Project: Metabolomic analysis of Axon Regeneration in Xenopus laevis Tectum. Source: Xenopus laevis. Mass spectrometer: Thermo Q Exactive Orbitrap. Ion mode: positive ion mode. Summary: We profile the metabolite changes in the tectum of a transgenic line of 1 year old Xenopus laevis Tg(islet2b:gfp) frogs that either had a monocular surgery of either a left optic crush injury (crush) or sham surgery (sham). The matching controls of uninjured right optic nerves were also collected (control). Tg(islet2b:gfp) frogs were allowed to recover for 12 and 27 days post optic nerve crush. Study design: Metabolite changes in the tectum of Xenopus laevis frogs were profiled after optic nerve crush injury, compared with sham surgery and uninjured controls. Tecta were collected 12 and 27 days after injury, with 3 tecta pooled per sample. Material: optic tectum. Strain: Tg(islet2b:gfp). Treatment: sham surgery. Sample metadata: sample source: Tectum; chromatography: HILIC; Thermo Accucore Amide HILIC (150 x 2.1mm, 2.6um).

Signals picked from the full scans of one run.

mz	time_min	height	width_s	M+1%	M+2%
330.314	3.55	1.6e5	3	-	-
746.603	3.55	1.5e5	4	51	-
537.338	3.55	1.5e5	3	-	-
160.133	3.55	1.5e5	6	-	-
159.112	3.55	1.5e5	4	-	-
516.388	3.55	1.5e5	3	-	-
186.148	3.55	1.4e5	3	-	-
242.247	3.55	1.4e5	6	-	-
522.318	3.55	1.4e5	5	39	44
277.104	3.55	1.4e5	6	-	-
155.154	3.55	1.4e5	4	-	-
654.396	3.55	1.4e5	5	55	-
437.234	3.55	1.4e5	4	-	-
210.133	3.55	1.3e5	5	-	-
150.127	3.55	1.3e5	4	-	-
121.974	3.55	1.3e5	5	-	-
177.138	3.55	1.3e5	3	-	-
101.107	3.55	1.3e5	5	-	-
157.170	3.55	1.3e5	5	-	-
685.390	3.55	1.3e5	6	-	-
169.133	3.55	1.3e5	4	-	-
239.148	3.55	1.3e5	4	-	-
330.299	3.55	1.3e5	3	-	-
214.216	3.55	1.3e5	6	-	-
156.042	3.55	1.3e5	6	-	-
581.364	3.55	1.3e5	4	-	-
122.096	3.55	1.3e5	3	-	-
198.097	3.55	1.2e5	6	-	-
299.268	3.55	1.2e5	3	-	-
124.087	3.55	1.2e5	4	-	-
173.078	3.55	1.2e5	8	-	-
274.273	3.55	1.2e5	3	-	-
472.362	3.55	1.2e5	4	-	-
176.143	3.55	1.2e5	4	-	-
698.422	3.55	1.2e5	4	-	-
178.122	3.55	1.2e5	4	-	-
105.042	3.64	1.2e6	4	-	-
167.154	3.64	9.7e5	3	10	-
146.117	3.64	7.3e5	3	-	-
360.361	3.64	6.1e5	4	22	-
282.315	3.64	5.6e5	3	20	-
305.302	3.64	5.4e5	4	-	-
286.337	3.64	4.7e5	4	-	-
87.092	3.64	4.6e5	4	-	-
105.110	3.64	4.0e5	4	-	-
88.112	3.64	3.5e5	4	-	-
79.990	3.64	3.5e5	4	-	-
233.200	3.64	3.4e5	4	-	-
118.123	3.64	2.8e5	4	-	-
273.166	3.64	2.6e5	3	-	-
118.086	3.64	2.6e5	3	-	-
81.045	3.64	2.4e5	4	-	-
318.278	3.64	2.1e5	4	-	-
305.156	3.64	2.0e5	4	-	-
284.322	3.64	1.8e5	4	-	-
217.104	3.64	1.7e5	3	-	-
263.088	3.64	1.7e5	3	22	-
296.294	3.64	1.7e5	3	-	-
208.117	3.64	1.6e5	3	-	-
153.138	3.64	1.6e5	4	-	-
353.144	3.64	1.6e5	4	34	-
348.325	3.64	1.4e5	4	-	-
270.278	3.64	1.3e5	4	-	-
261.130	3.64	1.3e5	3	-	-
326.377	3.64	1.2e5	4	-	-
74.097	3.68	1.4e6	6	-	-
102.091	3.75	1.3e5	6	-	-
105.042	3.80	1.4e6	4	4	-
256.299	3.80	1.3e6	4	18	-
298.309	3.80	1.3e6	4	18	-
111.092	3.80	8.7e5	4	-	-
167.154	3.80	7.9e5	4	10	-
88.112	3.80	6.9e5	4	-	-
146.117	3.80	6.6e5	4	-	-
300.325	3.80	6.5e5	4	21	-
105.110	3.80	5.6e5	4	-	-
95.061	3.80	5.0e5	4	4	-
282.315	3.80	4.5e5	4	19	-
195.149	3.80	3.9e5	4	10	-
360.361	3.80	3.4e5	4	27	-
318.291	3.80	3.4e5	4	-	-
81.045	3.80	3.2e5	4	4	-
233.201	3.80	2.5e5	4	15	-
79.990	3.80	2.5e5	4	-	-
87.100	3.80	2.4e5	4	-	-
101.108	3.80	2.0e5	4	-	-
314.304	3.80	2.0e5	4	18	-
127.123	3.80	1.8e5	4	-	-
313.320	3.80	1.7e5	4	-	-
69.045	3.80	1.7e5	4	-	-
346.309	3.80	1.7e5	4	26	-
263.088	3.80	1.6e5	4	15	-
118.086	3.80	1.6e5	4	-	-
273.166	3.80	1.6e5	4	-	-
103.095	3.80	1.6e5	4	-	-
153.138	3.80	1.5e5	4	-	-
208.117	3.80	1.4e5	4	-	-
203.175	3.80	1.3e5	4	-	-
353.144	3.80	1.3e5	4	24	-
126.128	3.80	1.2e5	4	-	-
